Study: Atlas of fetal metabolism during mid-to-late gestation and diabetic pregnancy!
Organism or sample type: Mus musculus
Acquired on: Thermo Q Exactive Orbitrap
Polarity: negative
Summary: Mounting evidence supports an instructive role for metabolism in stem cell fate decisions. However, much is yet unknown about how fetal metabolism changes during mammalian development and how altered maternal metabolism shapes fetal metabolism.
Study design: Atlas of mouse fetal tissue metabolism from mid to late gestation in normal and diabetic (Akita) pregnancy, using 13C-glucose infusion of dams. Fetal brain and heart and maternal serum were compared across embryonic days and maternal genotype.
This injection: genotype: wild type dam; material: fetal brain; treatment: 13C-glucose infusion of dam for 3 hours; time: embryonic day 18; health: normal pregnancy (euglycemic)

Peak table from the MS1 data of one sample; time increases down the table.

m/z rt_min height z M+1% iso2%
772.2390 18.21 3.5e4 - - -
472.8462 18.21 3.0e4 - - -
644.7797 18.21 2.7e4 - - -
578.8089 18.21 2.5e4 - - -
972.6727 18.21 2.3e4 - - -
708.2641 18.21 2.2e4 2 60 -
800.7211 18.21 2.0e4 - - -
898.2007 18.21 1.5e4 - - -
738.7508 18.26 1.6e5 1 21 -
654.7819 18.26 1.4e5 - - -
526.8234 18.26 9.4e4 - - -
802.7338 18.26 9.4e4 1 21 -
908.6998 18.26 9.4e4 - - -
401.3665 18.26 9.1e4 - - -
844.7147 18.26 8.7e4 - - -
897.6971 18.26 8.1e4 - - -
760.7454 18.26 7.6e4 - - -
749.7552 18.26 6.2e4 - - -
754.0765 18.26 5.9e4 - - -
789.3975 18.26 5.5e4 - - -
866.7091 18.26 5.4e4 - - -
122.9696 18.26 4.9e4 - - -
983.6642 18.26 4.8e4 - - -
652.7850 18.26 4.6e4 - - -
643.7912 18.26 4.4e4 - - -
950.6802 18.26 4.2e4 - - -
686.2707 18.26 4.0e4 2 88 -
591.7976 18.26 3.7e4 - - -
580.3073 18.26 3.1e4 - - -
182.9959 18.26 3.1e4 - - -
664.7757 18.26 2.9e4 - - -
655.2830 18.26 2.5e4 - - -
792.2351 18.26 2.3e4 - - -
717.7570 18.26 2.3e4 - - -
694.7582 18.26 2.3e4 - - -
782.0683 18.26 2.3e4 - - -
767.7368 18.26 2.0e4 - - -
632.7867 18.32 1.8e5 1 17 -
771.7374 18.32 1.6e5 1 20 -
182.9868 18.32 1.3e5 - - -
100.9941 18.32 1.3e5 - - -
791.7330 18.32 1.2e5 - - -
122.9504 18.32 1.1e5 - - -
100.9871 18.32 9.7e4 - - -
877.7003 18.32 9.0e4 1 19 -
368.3808 18.32 8.8e4 2 59 -
683.4341 18.32 8.5e4 - - -
100.9862 18.32 8.3e4 - - -
378.8829 18.32 8.2e4 - - -
314.8974 18.32 8.0e4 - - -
348.3849 18.32 7.6e4 2 58 -
696.7703 18.32 7.6e4 - - -
122.9607 18.32 7.2e4 - - -
187.9532 18.32 6.4e4 - - -
732.0865 18.32 5.9e4 - - -
165.9712 18.32 5.8e4 - - -
860.0392 18.32 5.4e4 - - -
666.2751 18.32 5.3e4 2 73 -
188.9281 18.32 5.3e4 - - -
178.9734 18.32 5.2e4 - - -
873.3713 18.32 4.5e4 - - -
100.9567 18.32 4.4e4 - - -
253.9251 18.32 4.3e4 - - -
560.3116 18.32 4.3e4 2 66 -
402.8689 18.32 4.2e4 - - -
813.7263 18.32 4.1e4 - - -
100.9975 18.32 4.1e4 - - -
188.9641 18.32 3.9e4 - - -
838.0500 18.32 3.9e4 - - -
100.9881 18.32 3.8e4 - - -
895.3620 18.32 3.7e4 - - -
184.9373 18.32 3.6e4 - - -
590.8099 18.32 3.6e4 - - -
758.7464 18.32 3.5e4 - - -
184.9507 18.32 3.4e4 - - -
633.2895 18.32 3.3e4 2 93 -
84.9888 18.32 3.2e4 - - -
817.3904 18.32 3.0e4 - - -
228.8912 18.32 3.0e4 - - -
293.9174 18.32 2.7e4 - - -
228.9660 18.32 2.6e4 - - -
140.9933 18.32 2.6e4 - - -
183.0228 18.32 2.5e4 - - -
99.0043 18.32 2.3e4 - - -
825.2209 18.32 2.3e4 - - -
144.9541 18.32 2.3e4 - - -
970.6723 18.32 2.3e4 - - -
449.8576 18.32 2.2e4 - - -
103.0129 18.32 2.2e4 - - -
200.9552 18.38 1.6e5 - - -
99.9997 18.38 1.6e5 - - -
277.9225 18.38 1.4e5 - - -
182.9346 18.38 1.2e5 - - -
268.9223 18.38 1.2e5 - - -
237.9301 18.38 9.3e4 - - -
246.9403 18.38 6.3e4 - - -
82.9728 18.38 6.0e4 - - -
147.9607 18.38 5.8e4 - - -
123.9995 18.38 5.8e4 - - -
613.2932 18.38 5.6e4 2 95 -
160.9626 18.38 5.1e4 - - -
143.0304 18.38 4.3e4 - - -
81.9891 18.38 3.5e4 - - -
739.2548 18.38 3.3e4 2 100 -
865.3648 18.38 2.7e4 - - -
131.9658 18.38 2.5e4 - - -
810.7230 18.38 2.2e4 - - -
127.0743 18.38 2.1e4 - - -
757.7415 18.38 2.0e4 - - -
100.9953 18.44 1.5e5 - - -
134.9834 18.44 1.4e5 - - -
620.7781 18.44 1.0e5 - - -
673.7601 18.44 9.0e4 - - -
100.9803 18.44 7.8e4 - - -
122.9521 18.44 7.5e4 - - -
567.7965 18.44 7.1e4 - - -
726.7418 18.44 7.0e4 - - -
640.7736 18.44 6.5e4 1 32 -
693.7556 18.44 6.3e4 - - -
746.7400 18.44 5.6e4 - - -
356.9010 18.44 4.8e4 - - -
832.7056 18.44 4.8e4 - - -
799.7214 18.44 3.9e4 - - -
343.8936 18.44 3.9e4 - - -
184.9876 18.44 3.9e4 - - -
852.7073 18.44 3.3e4 - - -
114.9993 18.44 3.3e4 - - -
166.9783 18.44 3.1e4 - - -
715.7489 18.44 3.1e4 - - -
164.9759 18.44 3.0e4 - - -
204.9684 18.44 2.9e4 - - -
99.0407 18.44 2.6e4 - - -
168.9708 18.44 2.6e4 - - -
716.7501 18.44 2.5e4 - - -
821.7120 18.44 2.5e4 - - -
905.6847 18.44 2.1e4 - - -
236.1716 18.44 1.5e4 - - -
245.9755 18.44 1.3e4 - - -
375.8661 18.50 1.9e5 - - -
628.7655 18.50 1.9e5 - - -
840.6926 18.50 1.4e5 - - -
734.7284 18.50 1.1e5 - - -
182.9893 18.50 1.0e5 - - -
562.7943 18.50 1.0e5 - - -
587.7924 18.50 7.8e4 1 33 -
946.6564 18.50 6.8e4 - - -
924.6709 18.50 2.4e4 - - -
302.8883 18.50 2.0e4 - - -
166.0205 18.50 1.6e4 - - -
456.8307 18.56 1.8e5 - - -
522.8017 18.56 1.5e5 - - -
538.7756 18.56 1.1e5 - - -
500.8205 18.56 6.3e4 - - -
328.8856 18.56 4.6e4 - - -
312.8729 18.56 3.9e4 - - -
293.8966 18.56 3.2e4 - - -
418.8367 18.56 2.7e4 - - -
288.8934 18.61 1.5e5 - - -
472.8044 18.61 1.3e5 - - -
222.9216 18.61 8.7e4 - - -
246.9018 18.61 8.1e4 - - -
187.9321 18.61 7.3e4 - - -
184.9852 18.61 4.0e4 - - -
266.9117 18.61 3.0e4 - - -
382.8150 18.68 2.0e5 - - -
178.9318 18.68 8.6e4 - - -
426.8043 18.68 7.0e4 - - -
216.9288 18.68 6.0e4 - - -
328.8465 18.68 5.5e4 - - -
139.9427 18.68 5.4e4 - - -
388.8489 18.68 4.7e4 - - -
384.8129 18.68 4.7e4 - - -
152.0331 18.68 1.5e4 - - -
464.7598 18.73 2.0e5 - - -
116.9526 18.73 1.5e5 - - -
442.7785 18.73 1.2e5 - - -
262.8758 18.73 1.0e5 - - -
404.8226 18.73 9.7e4 - - -
564.7153 18.73 7.6e4 - - -
602.6709 18.73 6.6e4 - - -
466.7578 18.73 5.7e4 - - -
158.9480 18.73 5.1e4 - - -
520.7248 18.73 4.3e4 - - -
140.9435 18.73 4.0e4 - - -
306.8651 18.73 3.6e4 - - -
138.9336 18.73 3.5e4 - - -
72.9734 18.73 3.5e4 - - -
269.8780 18.73 3.3e4 - - -
664.6716 18.73 3.1e4 - - -
360.8332 18.73 2.9e4 - - -
116.9430 18.79 2.0e5 - - -
398.7886 18.79 1.7e5 - - -
480.7337 18.79 1.6e5 - - -
116.9537 18.79 1.1e5 - - -
161.9553 18.79 9.9e4 - - -
344.8205 18.79 7.9e4 - - -
116.9484 18.79 6.4e4 - - -
482.7319 18.79 6.3e4 - - -
244.9297 18.79 6.1e4 - - -
542.7334 18.79 5.4e4 - - -
